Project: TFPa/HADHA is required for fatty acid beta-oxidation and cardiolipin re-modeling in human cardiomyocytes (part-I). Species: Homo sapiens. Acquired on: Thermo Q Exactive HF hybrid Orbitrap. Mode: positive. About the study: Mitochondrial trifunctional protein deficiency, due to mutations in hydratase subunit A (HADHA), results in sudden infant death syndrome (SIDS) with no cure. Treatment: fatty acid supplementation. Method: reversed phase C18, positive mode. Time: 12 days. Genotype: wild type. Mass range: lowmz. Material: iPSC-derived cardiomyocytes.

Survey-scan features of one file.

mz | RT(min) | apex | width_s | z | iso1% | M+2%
750.5582 | 7.47 | 3.0e5 | 3 | 1 | 43 | -
686.5854 | 7.47 | 2.9e5 | 5 | 1 | 52 | -
580.6035 | 7.47 | 2.3e5 | 3 | 1 | 47 | -
706.6823 | 7.47 | 2.3e5 | 2 | - | - | -
707.6793 | 7.47 | 2.2e5 | 2 | - | - | -
672.5635 | 7.47 | 1.8e5 | 3 | - | - | -
196.1794 | 7.47 | 1.8e5 | 6 | - | - | -
802.6321 | 7.47 | 1.8e5 | 3 | 1 | 57 | -
1060.8878 | 7.47 | 1.8e5 | 3 | - | - | -
834.6797 | 7.47 | 8.4e5 | 5 | 1 | 58 | 19
692.6667 | 7.47 | 6.3e5 | 3 | 1 | 33 | -
812.6979 | 7.47 | 6.1e5 | 5 | 1 | 52 | -
948.7620 | 7.47 | 2.6e5 | 5 | - | - | -
721.7184 | 7.47 | 1.8e5 | 3 | - | - | -
728.5699 | 7.48 | 2.9e5 | 4 | 1 | 47 | 49
214.9534 | 7.49 | 2.0e5 | 3 | - | - | -
269.2263 | 7.50 | 8.6e5 | 5 | 1 | 20 | -
723.7336 | 7.51 | 2.0e5 | 3 | 1 | 54 | -
604.6026 | 7.52 | 1.4e6 | 4 | 1 | 40 | -
709.7185 | 7.52 | 5.2e5 | 4 | 1 | 56 | -
632.6340 | 7.52 | 1.7e6 | 4 | 1 | 46 | 10
719.7392 | 7.52 | 4.8e5 | 4 | 1 | 49 | -
654.6160 | 7.54 | 4.9e5 | 4 | 1 | 46 | -
693.7231 | 7.56 | 3.4e5 | 5 | 1 | 47 | -
545.5040 | 7.56 | 1.8e5 | 4 | - | - | -
606.6186 | 7.57 | 1.5e6 | 5 | 1 | 49 | 10
628.6003 | 7.57 | 4.9e5 | 4 | 1 | 48 | -
130.1654 | 7.57 | 2.5e5 | 4 | - | - | -
196.1803 | 7.57 | 2.1e5 | 9 | - | - | -
653.5480 | 7.57 | 1.9e5 | 9 | - | - | -
214.1018 | 7.57 | 9.3e5 | 39 | - | - | -
142.0040 | 7.57 | 2.1e5 | 22 | - | - | -
214.0318 | 7.58 | 1.7e5 | 11 | - | - | -
369.3517 | 7.59 | 3.0e5 | 3 | 1 | 17 | -
135.0838 | 7.60 | 5.0e5 | 7 | 1 | 16 | -
619.5056 | 7.60 | 1.9e5 | 3 | - | - | -
149.0165 | 7.60 | 2.1e5 | 7 | - | - | -
213.2303 | 7.60 | 2.0e5 | 3 | - | - | -
214.9528 | 7.61 | 2.2e5 | 3 | - | - | -
132.1383 | 7.65 | 6.7e5 | 12 | - | - | -
196.1800 | 7.65 | 1.9e5 | 3 | - | - | -
691.4183 | 7.65 | 2.5e5 | 10 | 1 | 53 | -
279.1451 | 7.65 | 2.1e5 | 10 | - | - | -
342.1678 | 7.65 | 1.9e5 | 7 | - | - | -
579.2932 | 7.67 | 4.7e5 | 11 | 1 | 39 | -
429.2403 | 7.67 | 2.2e5 | 11 | - | - | -
196.1793 | 7.70 | 1.7e5 | 4 | - | - | -
214.9530 | 7.70 | 1.7e5 | 5 | - | - | -
164.9206 | 7.70 | 3.0e5 | 37 | - | - | -
415.2116 | 7.70 | 1.9e5 | 14 | - | - | -
220.9345 | 7.70 | 1.7e5 | 18 | - | - | -
786.6366 | 7.70 | 1.7e5 | 4 | - | - | -
524.4588 | 7.71 | 1.1e6 | 6 | 1 | 44 | 10
129.1023 | 7.71 | 5.8e5 | 6 | - | - | -
547.4485 | 7.71 | 2.7e5 | 3 | 1 | 37 | -
198.1768 | 7.71 | 2.6e5 | 28 | - | - | -
750.5575 | 7.71 | 2.5e5 | 4 | 1 | 50 | -
679.5635 | 7.71 | 2.4e5 | 4 | 1 | 49 | -
672.6263 | 7.71 | 2.3e5 | 5 | 1 | 44 | -
213.2300 | 7.71 | 1.8e5 | 11 | - | - | -
650.6441 | 7.72 | 2.3e5 | 5 | - | - | -
532.4392 | 7.72 | 2.2e5 | 21 | - | - | -
692.6184 | 7.72 | 1.8e5 | 5 | - | - | -
214.0314 | 7.73 | 1.8e5 | 5 | - | - | -
708.7341 | 7.74 | 2.9e5 | 5 | 1 | 53 | -
697.5739 | 7.74 | 2.2e5 | 5 | 1 | 52 | -
480.3953 | 7.74 | 1.9e5 | 2 | - | - | -
621.6296 | 7.75 | 9.4e5 | 5 | 1 | 48 | 12
135.0838 | 7.75 | 5.1e5 | 13 | - | - | -
130.1613 | 7.75 | 4.7e5 | 1 | - | - | -
196.1802 | 7.75 | 1.9e5 | 4 | - | - | -
189.1638 | 7.76 | 2.1e5 | 5 | - | - | -
573.4646 | 7.77 | 3.9e5 | 3 | 1 | 43 | -
643.6108 | 7.77 | 2.1e5 | 5 | 1 | 55 | -
419.3154 | 7.77 | 1.8e5 | 7 | - | - | -
550.4746 | 7.79 | 6.3e5 | 4 | 1 | 39 | -
130.1533 | 7.79 | 2.2e5 | 11 | - | - | -
149.0163 | 7.79 | 2.0e5 | 7 | - | - | -
206.8939 | 7.80 | 2.2e5 | 20 | - | - | -
124.0870 | 7.82 | 3.8e5 | 55 | - | - | -
142.0040 | 7.82 | 2.0e5 | 13 | - | - | -
214.9513 | 7.83 | 1.7e5 | 4 | - | - | -
636.6288 | 7.83 | 2.0e5 | 3 | 1 | 49 | -
650.6447 | 7.83 | 1.7e5 | 4 | - | - | -
658.6107 | 7.84 | 2.0e5 | 4 | - | - | -
681.5793 | 7.84 | 1.8e5 | 3 | - | - | -
196.1795 | 7.84 | 1.7e5 | 8 | - | - | -
279.1452 | 7.85 | 2.7e5 | 2 | - | - | -
129.1023 | 7.86 | 6.0e5 | 11 | - | - | -
135.0838 | 7.87 | 5.2e5 | 28 | - | - | -
170.0965 | 7.87 | 2.9e5 | 51 | - | - | -
149.0299 | 7.88 | 1.8e5 | 6 | - | - | -
214.0320 | 7.88 | 1.7e5 | 7 | - | - | -
196.1801 | 7.90 | 2.0e5 | 6 | - | - | -
178.0951 | 7.90 | 1.7e5 | 6 | - | - | -
547.5061 | 7.91 | 5.2e5 | 5 | 1 | 41 | -
371.2404 | 7.91 | 3.2e5 | 23 | - | - | -
429.2403 | 7.91 | 3.2e5 | 17 | 1 | 17 | -
164.9300 | 7.91 | 1.7e5 | 18 | - | - | -
125.1074 | 7.92 | 4.3e5 | 133 | - | - | -
198.1767 | 7.93 | 2.8e5 | 4 | - | - | -
214.0706 | 7.93 | 2.4e5 | 15 | - | - | -
208.8911 | 7.93 | 2.0e5 | 8 | - | - | -
279.1451 | 7.94 | 1.9e5 | 3 | - | - | -
210.0841 | 7.94 | 1.8e5 | 4 | - | - | -
750.5578 | 7.94 | 1.7e5 | 2 | 1 | 54 | -
214.1018 | 7.96 | 1.0e6 | 69 | - | - | -
214.1088 | 7.97 | 3.0e5 | 13 | - | - | -
210.3149 | 7.97 | 1.9e5 | 3 | - | - | -
214.0740 | 7.98 | 4.6e5 | 30 | - | - | -
605.5480 | 7.98 | 3.6e5 | 5 | - | - | -
819.6258 | 7.98 | 2.9e5 | 4 | 1 | 48 | -
214.1121 | 7.99 | 2.3e5 | 6 | - | - | -
196.8652 | 7.99 | 1.9e5 | 5 | - | - | -
124.0870 | 8.00 | 3.8e5 | 30 | - | - | -
214.1455 | 8.00 | 1.9e5 | 5 | - | - | -
814.6699 | 8.00 | 2.1e5 | 4 | - | - | -
149.0310 | 8.00 | 1.7e5 | 6 | - | - | -
130.1659 | 8.02 | 2.2e5 | 2 | - | - | -
214.0704 | 8.03 | 3.2e5 | 2 | - | - | -
647.5587 | 8.03 | 2.6e5 | 5 | 1 | 58 | -
130.1533 | 8.03 | 2.1e5 | 15 | - | - | -
196.1591 | 8.03 | 1.8e5 | 16 | - | - | -
254.8239 | 8.03 | 1.9e5 | 6 | - | - | -
129.1023 | 8.06 | 6.0e5 | 3 | - | - | -
217.9700 | 8.06 | 1.7e5 | 4 | - | - | -
214.0992 | 8.07 | 8.4e5 | 3 | - | - | -
210.3125 | 8.07 | 1.6e5 | 11 | - | - | -
149.0164 | 8.09 | 2.1e5 | 13 | - | - | -
676.6597 | 8.10 | 1.8e5 | 3 | 1 | 55 | -
698.6428 | 8.11 | 2.1e5 | 4 | 1 | 62 | -
213.2321 | 8.11 | 2.0e5 | 5 | - | - | -
217.9666 | 8.11 | 1.7e5 | 3 | - | - | -
608.6337 | 8.11 | 3.0e5 | 4 | 1 | 35 | -
214.9536 | 8.11 | 2.0e5 | 7 | - | - | -
213.2283 | 8.13 | 1.9e5 | 4 | - | - | -
951.7801 | 8.13 | 1.7e5 | 4 | - | - | -
751.7646 | 8.14 | 2.3e5 | 4 | - | - | -
198.1767 | 8.14 | 3.3e5 | 9 | - | - | -
632.6340 | 8.16 | 1.7e6 | 4 | 1 | 46 | -
737.7499 | 8.16 | 6.0e5 | 4 | 1 | 51 | 9
950.7777 | 8.16 | 3.4e5 | 4 | - | - | -
121.0285 | 8.16 | 2.6e5 | 74 | - | - | -
688.6010 | 8.16 | 2.2e5 | 4 | 1 | 44 | -
694.6820 | 8.16 | 1.8e5 | 4 | - | - | -
721.7547 | 8.18 | 2.6e5 | 4 | 1 | 53 | -
750.5581 | 8.18 | 2.6e5 | 4 | - | - | -
634.6498 | 8.19 | 1.1e6 | 4 | 1 | 52 | 17
656.6315 | 8.19 | 3.7e5 | 5 | 1 | 50 | -
342.1678 | 8.19 | 2.3e5 | 4 | - | - | -
256.8206 | 8.23 | 2.2e5 | 19 | - | - | -
196.1591 | 8.23 | 1.8e5 | 34 | - | - | -
149.0165 | 8.24 | 2.0e5 | 9 | - | - | -
130.1534 | 8.27 | 2.0e5 | 8 | - | - | -
580.2961 | 8.28 | 2.2e5 | 21 | - | - | -
130.1541 | 8.31 | 1.9e5 | 5 | - | - | -
213.2300 | 8.32 | 1.7e5 | 3 | - | - | -
196.1804 | 8.34 | 2.0e5 | 11 | - | - | -
132.1383 | 8.36 | 7.4e5 | 52 | - | - | -
980.2768 | 8.36 | 1.7e5 | 4 | 1 | 83 | 108
130.1613 | 8.37 | 5.5e5 | 5 | - | - | -
214.1486 | 8.37 | 1.7e5 | 9 | - | - | -
691.4185 | 8.37 | 3.9e5 | 39 | - | - | -
130.1645 | 8.37 | 2.9e5 | 12 | - | - | -
214.0336 | 8.38 | 3.9e5 | 3 | - | - | -
198.1766 | 8.38 | 2.2e5 | 2 | - | - | -
552.4902 | 8.40 | 7.2e5 | 6 | 1 | 43 | -
130.1532 | 8.40 | 2.1e5 | 7 | - | - | -
795.6282 | 8.45 | 2.0e5 | 3 | 1 | 66 | -
415.2726 | 8.45 | 1.8e5 | 7 | - | - | -
812.6553 | 8.45 | 6.6e5 | 4 | 1 | 63 | 24
817.6107 | 8.45 | 4.5e5 | 5 | 1 | 83 | -
342.1677 | 8.45 | 2.1e5 | 11 | - | - | -
130.1533 | 8.47 | 2.2e5 | 12 | - | - | -
129.1023 | 8.47 | 6.5e5 | 32 | - | - | -
303.1471 | 8.49 | 3.3e5 | 76 | - | - | -
196.8651 | 8.49 | 1.7e5 | 8 | - | - | -
198.1767 | 8.52 | 2.8e5 | 12 | - | - | -
213.2294 | 8.52 | 2.2e5 | 4 | - | - | -
301.1946 | 8.52 | 2.1e5 | 6 | - | - | -
214.9555 | 8.52 | 2.0e5 | 6 | - | - | -
196.1797 | 8.52 | 1.7e5 | 6 | - | - | -
216.9227 | 8.53 | 7.0e5 | 81 | - | - | -
144.1747 | 8.53 | 6.8e5 | 164 | - | - | -
226.9513 | 8.53 | 5.8e5 | 94 | - | - | -
236.0724 | 8.54 | 1.1e6 | 78 | - | - | -
214.1087 | 8.54 | 2.7e5 | 10 | - | - | -
575.5373 | 8.55 | 2.6e5 | 5 | - | - | -
142.0039 | 8.55 | 2.4e5 | 15 | - | - | -
848.7273 | 8.57 | 2.3e5 | 3 | 1 | 56 | -
149.0299 | 8.57 | 1.8e5 | 9 | - | - | -
192.1384 | 8.57 | 3.2e5 | 208 | - | - | -
692.4214 | 8.57 | 1.7e5 | 10 | - | - | -
132.1383 | 8.59 | 8.0e5 | 10 | - | - | -
317.1149 | 8.60 | 7.6e5 | 79 | 1 | 21 | -
579.2929 | 8.60 | 6.5e5 | 61 | - | - | -
537.3946 | 8.60 | 2.5e5 | 7 | - | - | -
750.5580 | 8.60 | 2.0e5 | 3 | - | - | -
239.2246 | 8.61 | 2.6e5 | 5 | - | - | -
142.9963 | 8.62 | 1.8e5 | 2 | - | - | -
